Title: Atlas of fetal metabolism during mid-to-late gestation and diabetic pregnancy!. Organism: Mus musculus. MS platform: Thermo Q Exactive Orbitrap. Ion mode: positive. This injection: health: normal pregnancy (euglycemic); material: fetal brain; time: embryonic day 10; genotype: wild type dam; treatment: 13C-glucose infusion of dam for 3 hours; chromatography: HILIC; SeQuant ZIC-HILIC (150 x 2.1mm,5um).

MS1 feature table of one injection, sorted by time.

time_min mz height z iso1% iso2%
10.16 382.198 6.6e4 - - -
10.16 651.110 5.4e4 - - -
10.16 657.120 3.8e4 - - -
10.16 143.117 3.5e4 - - -
10.16 824.242 3.2e4 - - -
10.16 519.176 2.9e4 - - -
10.16 146.165 2.8e4 - - -
10.16 827.918 2.3e4 - - -
10.16 484.114 2.3e4 - - -
10.16 321.127 1.5e4 - - -
10.16 468.241 1.4e4 - - -
10.16 571.563 1.4e4 - - -
10.16 154.085 1.3e4 - - -
10.16 367.163 1.2e4 - - -
10.16 104.059 1.2e4 - - -
10.16 274.175 1.2e4 - - -
10.16 174.127 1.1e4 - - -
10.16 117.074 1.0e4 - - -
10.16 211.168 9.8e3 - - -
10.16 331.000 8.1e3 - - -
10.16 271.225 7.9e3 - - -
10.22 613.208 5.1e4 - - -
10.22 613.197 3.6e4 - - -
10.22 203.117 2.7e4 - - -
10.22 212.340 1.4e4 - - -
10.22 354.283 1.2e4 - - -
10.22 353.112 1.1e4 - - -
10.22 213.131 9.8e3 - - -
10.27 104.118 1.1e5 1 11 -
10.27 277.101 1.0e5 - - -
10.27 590.086 1.0e5 1 31 11
10.27 746.094 9.0e4 1 28 -
10.27 104.094 6.2e4 - - -
10.27 355.017 6.1e4 - - -
10.27 537.096 4.1e4 2 38 -
10.27 203.159 3.9e4 - - -
10.27 380.074 3.3e4 - - -
10.27 372.043 2.5e4 - - -
10.27 212.053 2.0e4 - - -
10.27 300.190 2.0e4 - - -
10.27 104.099 1.7e4 - - -
10.27 195.024 1.5e4 - - -
10.27 755.091 1.4e4 - - -
10.27 185.153 9.5e3 - - -
10.33 273.146 8.8e4 - - -
10.33 104.078 8.7e4 - - -
10.33 612.124 8.3e4 - - -
10.33 733.104 8.2e4 1 23 17
10.33 204.147 7.9e4 - - -
10.33 188.115 2.8e4 - - -
10.33 467.994 2.5e4 - - -
10.33 301.151 1.7e4 - - -
10.33 375.222 1.7e4 - - -
10.33 118.100 9.4e3 - - -
10.39 104.119 2.2e5 1 5 9
10.39 711.123 2.1e5 1 27 17
10.39 104.109 2.0e5 - - -
10.39 263.086 1.6e5 1 12 -
10.39 104.111 1.4e5 - - -
10.39 104.110 1.4e5 - - -
10.39 104.096 1.0e5 1 10 -
10.39 104.079 9.1e4 - - -
10.39 104.135 8.8e4 - - -
10.39 104.112 5.4e4 - - -
10.39 104.114 4.2e4 - - -
10.39 104.115 4.1e4 - - -
10.39 104.121 4.0e4 - - -
10.39 104.100 3.4e4 - - -
10.39 245.076 3.0e4 - - -
10.39 158.128 2.1e4 - - -
10.45 248.075 1.6e5 - - -
10.45 249.070 5.2e4 - - -
10.45 198.942 2.4e4 - - -
10.45 248.021 2.3e4 - - -
10.45 168.989 2.3e4 - - -
10.45 397.100 1.8e4 - - -
10.45 158.912 1.6e4 - - -
10.45 193.987 1.6e4 - - -
10.45 183.964 1.5e4 - - -
10.45 529.984 1.4e4 - - -
10.45 92.071 7.8e3 - - -
10.50 104.095 2.0e5 1 5 -
10.50 142.938 1.0e5 - - -
10.50 206.151 8.5e4 - - -
10.50 137.983 5.5e4 - - -
10.50 176.961 4.3e4 - - -
10.50 262.886 2.6e4 - - -
10.50 244.022 2.0e4 - - -
10.50 164.920 1.5e4 - - -
10.50 218.974 9.0e3 - - -
10.56 104.092 3.3e4 - - -
10.56 621.940 3.3e4 - - -
10.56 104.101 3.1e4 - - -
10.56 104.122 2.6e4 - - -
10.56 290.071 1.4e4 - - -
10.56 213.063 8.8e3 - - -
10.62 117.102 1.2e5 - - -
10.62 265.110 9.2e4 1 12 -
10.62 212.072 4.2e4 - - -
10.62 192.159 1.9e4 - - -
10.62 626.901 1.7e4 - - -
10.62 397.163 1.7e4 - - -
10.62 561.966 1.5e4 - - -
10.62 391.107 1.5e4 - - -
10.62 126.021 7.6e3 - - -
10.67 547.969 2.3e5 1 38 19
10.67 523.969 1.5e5 1 33 15
10.67 444.029 1.5e5 1 23 11
10.67 506.956 1.3e5 1 24 12
10.67 506.941 1.0e5 1 43 19
10.67 505.010 9.9e4 1 50 -
10.67 564.995 5.7e4 1 40 27
10.67 507.016 5.3e4 1 23 -
10.67 524.953 4.0e4 - - -
10.67 604.917 3.5e4 1 40 -
10.67 310.007 3.1e4 - - -
10.67 487.983 3.1e4 1 47 -
10.67 550.979 2.6e4 1 43 -
10.67 541.979 2.6e4 1 41 -
10.67 528.940 2.5e4 - - -
10.67 160.107 2.2e4 - - -
10.67 569.951 2.1e4 - - -
10.67 526.978 1.9e4 - - -
10.67 990.912 1.9e4 - - -
10.67 489.990 1.7e4 - - -
10.67 552.985 1.6e4 - - -
10.67 522.929 1.4e4 - - -
10.67 599.977 1.2e4 - - -
10.67 422.033 1.2e4 - - -
10.67 202.106 1.1e4 - - -
10.67 702.894 8.8e3 - - -
10.67 318.153 7.6e3 - - -
10.67 188.091 7.6e3 - - -
10.67 206.138 7.3e3 - - -
10.73 193.033 1.2e5 1 22 -
10.73 147.028 6.5e4 - - -
10.73 213.070 5.3e4 - - -
10.73 698.967 4.3e4 1 58 45
10.73 175.023 3.8e4 - - -
10.73 192.049 2.9e4 - - -
10.73 563.947 2.4e4 - - -
10.73 205.129 2.4e4 - - -
10.73 139.002 2.3e4 - - -
10.73 264.052 1.9e4 - - -
10.73 363.138 1.7e4 - - -
10.73 466.011 1.6e4 - - -
10.73 447.039 1.0e4 - - -
10.73 149.082 1.0e4 - - -
10.73 264.158 8.9e3 - - -
10.73 195.064 8.0e3 - - -
10.79 297.055 2.1e5 1 31 15
10.79 230.989 1.7e5 1 21 15
10.79 212.129 1.2e5 - - -
10.79 256.029 9.5e4 1 26 16
10.79 264.070 7.9e4 - - -
10.79 296.096 6.7e4 1 27 -
10.79 407.041 5.0e4 - - -
10.79 212.013 4.6e4 - - -
10.79 250.037 4.1e4 1 22 -
10.79 274.039 4.1e4 - - -
10.79 224.075 3.8e4 - - -
10.79 606.081 2.9e4 1 45 -
10.79 408.044 2.8e4 - - -
10.79 409.047 2.2e4 - - -
10.79 238.091 1.4e4 - - -
10.79 313.032 1.3e4 - - -
10.79 182.023 9.4e3 - - -
10.79 338.340 9.1e3 - - -
10.79 415.209 8.4e3 - - -
10.79 104.043 8.3e3 - - -
10.84 180.044 3.4e4 - - -
10.84 368.039 2.6e4 - - -
10.84 354.005 2.5e4 - - -
10.84 278.011 2.4e4 - - -
10.84 286.052 2.1e4 - - -
10.84 218.149 1.0e4 - - -
10.84 153.090 8.8e3 - - -
10.84 616.173 7.9e3 - - -
10.84 134.081 7.2e3 - - -
10.89 236.997 5.0e4 1 26 -
10.89 243.136 2.4e4 - - -
10.89 375.987 1.0e4 - - -
10.89 170.128 8.8e3 - - -
10.89 334.973 7.8e3 - - -
10.89 91.054 7.5e3 - - -
10.89 232.117 7.4e3 - - -
10.95 341.001 4.7e4 - - -
10.95 505.972 3.8e4 - - -
10.95 322.991 1.5e4 - - -
10.95 617.820 1.3e4 - - -
10.95 270.180 1.2e4 - - -
10.95 242.157 8.6e3 - - -
10.95 200.127 8.3e3 - - -
10.95 157.028 7.9e3 - - -
10.95 171.088 7.3e3 - - -
10.95 347.022 6.6e3 - - -
11.01 505.957 9.5e4 - - -
11.01 546.984 5.3e4 1 18 -
11.01 522.985 4.0e4 1 27 -
11.01 527.938 2.3e4 - - -
11.01 219.133 1.8e4 - - -
11.01 486.999 1.3e4 - - -
11.01 190.156 1.1e4 - - -
11.01 274.272 1.1e4 - - -
11.01 625.917 1.1e4 - - -
11.01 156.055 8.5e3 - - -
11.01 103.087 8.5e3 - - -
11.01 92.071 6.9e3 - - -
11.01 169.085 6.8e3 - - -
11.06 328.073 1.4e5 1 11 -
11.06 306.074 9.3e4 - - -
11.06 212.059 8.1e4 - - -
11.06 402.225 3.9e4 - - -
11.06 175.143 3.7e4 - - -
11.06 263.086 3.6e4 - - -
11.06 372.033 3.2e4 - - -
11.06 539.160 2.9e4 - - -
11.06 603.933 2.1e4 - - -
11.06 344.047 1.7e4 - - -
11.06 189.148 1.0e4 - - -
11.06 112.050 1.0e4 - - -
11.06 659.822 9.2e3 - - -
11.06 144.138 7.8e3 - - -
11.06 282.099 7.7e3 - - -
11.06 156.097 7.5e3 - - -
11.12 438.181 3.6e4 - - -
11.12 133.137 3.1e4 - - -
11.12 298.186 2.0e4 - - -
11.12 714.724 2.0e4 - - -
11.12 213.120 1.9e4 - - -
11.12 714.640 1.4e4 - - -
11.12 616.078 1.2e4 - - -
11.12 299.256 6.4e3 - - -
11.18 344.183 2.4e5 1 13 -
11.18 155.078 2.0e5 1 6 -
11.18 177.060 4.2e4 - - -
11.18 212.072 3.1e4 - - -
11.18 177.086 2.9e4 - - -
11.18 163.107 2.6e4 - - -
11.18 265.185 2.4e4 - - -
11.18 196.092 2.3e4 - - -
11.18 171.052 1.3e4 - - -
11.18 297.018 1.1e4 - - -
11.18 714.807 1.0e4 - - -
11.18 115.094 1.0e4 - - -
11.18 201.159 1.0e4 - - -
11.18 446.081 9.9e3 - - -
11.18 128.107 9.8e3 - - -
11.18 371.227 9.7e3 - - -
11.18 253.042 9.3e3 - - -
11.18 115.074 7.8e3 - - -
11.18 400.145 6.9e3 - - -
11.24 424.100 5.1e4 - - -
11.24 70.066 3.3e4 - - -
11.24 195.058 2.0e4 - - -
11.24 275.036 2.0e4 - - -
11.24 253.054 1.4e4 - - -
11.24 116.085 1.2e4 - - -
11.24 253.096 1.1e4 - - -
11.24 237.118 9.9e3 - - -
11.24 217.052 9.9e3 - - -
11.24 133.219 7.0e3 - - -
11.24 113.071 5.7e3 - - -
11.29 133.114 5.9e4 1 15 -
11.29 133.082 4.8e4 - - -
11.29 133.101 3.5e4 - - -
11.29 466.110 3.5e4 - - -
11.29 469.120 1.5e4 - - -
11.29 116.075 9.9e3 - - -
11.29 373.013 9.0e3 - - -
11.29 311.198 8.2e3 - - -
11.29 235.050 7.6e3 - - -
11.35 354.034 1.4e4 - - -
11.35 183.974 6.5e3 - - -
11.41 240.924 1.8e4 - - -
11.41 262.906 1.4e4 - - -
11.41 235.163 1.2e4 - - -
11.41 202.646 1.0e4 - - -
11.41 300.982 8.6e3 - - -
11.46 369.248 1.1e5 1 19 -
11.46 198.942 9.6e3 - - -
11.46 404.284 8.3e3 - - -
11.46 171.120 6.4e3 - - -
11.53 100.112 1.8e5 1 7 -
11.53 358.028 3.8e4 - - -
11.53 185.128 2.5e4 - - -
11.53 362.983 2.2e4 - - -
11.53 205.003 9.5e3 - - -
11.53 226.106 6.6e3 - - -
11.53 290.033 6.2e3 - - -
11.59 598.065 1.4e5 1 30 21
11.59 357.248 1.1e5 1 21 -
11.59 179.128 3.9e4 - - -
11.59 603.021 3.7e4 1 32 -
11.59 405.007 2.7e4 - - -
11.59 604.085 1.9e4 - - -
11.59 601.075 1.8e4 - - -
11.59 161.119 1.5e4 - - -
11.59 422.034 1.4e4 - - -
11.59 625.003 1.3e4 - - -
11.59 190.131 8.7e3 - - -
11.59 104.082 8.4e3 - - -
11.59 130.065 5.6e3 - - -
11.59 288.252 5.5e3 - - -
11.64 161.121 2.6e4 - - -
11.64 161.150 2.2e4 - - -
11.64 174.159 1.3e4 - - -
11.64 218.149 1.3e4 - - -
11.64 177.054 1.1e4 - - -
11.64 665.922 9.2e3 - - -
11.64 331.000 7.1e3 - - -
11.64 143.048 7.1e3 - - -
11.64 232.117 6.6e3 - - -
11.64 81.045 5.4e3 - - -
11.70 523.995 1.8e5 1 22 12
11.70 372.214 1.4e5 1 15 -
11.70 183.110 6.3e4 - - -
11.70 563.974 5.8e4 1 28 16
11.70 212.117 2.9e4 - - -
11.70 562.991 2.9e4 - - -
11.70 212.074 2.8e4 - - -
11.70 162.125 2.4e4 - - -
11.70 545.978 2.4e4 - - -
11.70 205.092 2.2e4 - - -
11.70 581.001 2.1e4 - - -
11.70 585.957 1.7e4 - - -
11.70 545.962 1.7e4 1 38 -
11.70 643.940 1.6e4 - - -
11.70 281.086 1.6e4 - - -
11.70 221.016 9.4e3 - - -
11.70 277.198 9.2e3 - - -
11.70 529.012 8.7e3 - - -
11.70 310.085 8.2e3 - - -
11.70 284.195 7.0e3 - - -
11.76 243.156 3.3e4 2 29 -
11.76 586.991 2.4e4 - - -
11.76 161.107 2.3e4 - - -
11.76 188.138 1.7e4 - - -
11.76 164.127 1.3e4 - - -
11.76 161.182 1.2e4 - - -
11.76 205.117 1.1e4 - - -
11.76 156.990 7.7e3 - - -
11.76 303.068 6.9e3 - - -
11.76 561.943 6.7e3 - - -
11.76 133.060 6.6e3 - - -
11.76 242.906 6.1e3 - - -
11.76 245.148 6.0e3 - - -
11.76 104.074 5.5e3 - - -
11.82 164.007 1.0e4 - - -
11.82 254.160 1.0e4 - - -
11.82 207.133 1.0e4 - - -
11.82 204.007 7.2e3 - - -
11.82 300.890 7.0e3 - - -
11.88 220.924 2.2e4 - - -
11.88 144.927 1.8e4 - - -
11.88 163.032 1.6e4 - - -
11.88 212.120 1.4e4 - - -
11.88 165.070 9.1e3 - - -
11.88 291.067 8.9e3 - - -
11.93 164.929 4.2e4 - - -
11.93 487.211 3.4e4 1 26 -
11.93 122.006 2.7e4 - - -
11.93 201.972 2.3e4 - - -
11.93 202.921 9.7e3 - - -
11.93 303.919 6.2e3 - - -
11.93 187.107 5.9e3 - - -
11.99 325.159 1.5e5 1 14 -
11.99 128.953 4.0e4 - - -
11.99 223.953 2.2e4 - - -
11.99 120.972 2.0e4 - - -
11.99 217.949 2.0e4 - - -
11.99 242.998 1.8e4 - - -
11.99 256.058 1.6e4 - - -
11.99 168.945 1.3e4 - - -
11.99 162.928 1.3e4 - - -
11.99 160.107 1.0e4 - - -
11.99 244.032 9.7e3 - - -
11.99 260.009 8.5e3 - - -
11.99 173.128 7.8e3 - - -
11.99 405.197 7.6e3 - - -
11.99 354.021 7.0e3 - - -
12.05 142.947 1.0e5 - - -
12.05 261.120 3.1e4 - - -
12.05 347.140 3.0e4 - - -
12.05 186.943 1.6e4 - - -
12.05 197.016 1.3e4 - - -
12.05 158.921 1.3e4 - - -
12.05 274.056 1.2e4 - - -
12.05 222.920 1.2e4 - - -
12.05 203.955 1.1e4 - - -
12.05 239.931 9.2e3 - - -
12.05 162.906 8.5e3 - - -
12.05 212.032 7.7e3 - - -
12.05 180.903 7.6e3 - - -
12.05 193.001 7.5e3 - - -
12.05 280.982 6.9e3 - - -
12.05 187.096 6.6e3 - - -
12.05 226.935 6.1e3 - - -
12.11 198.000 1.2e4 - - -
12.11 219.982 1.0e4 - - -
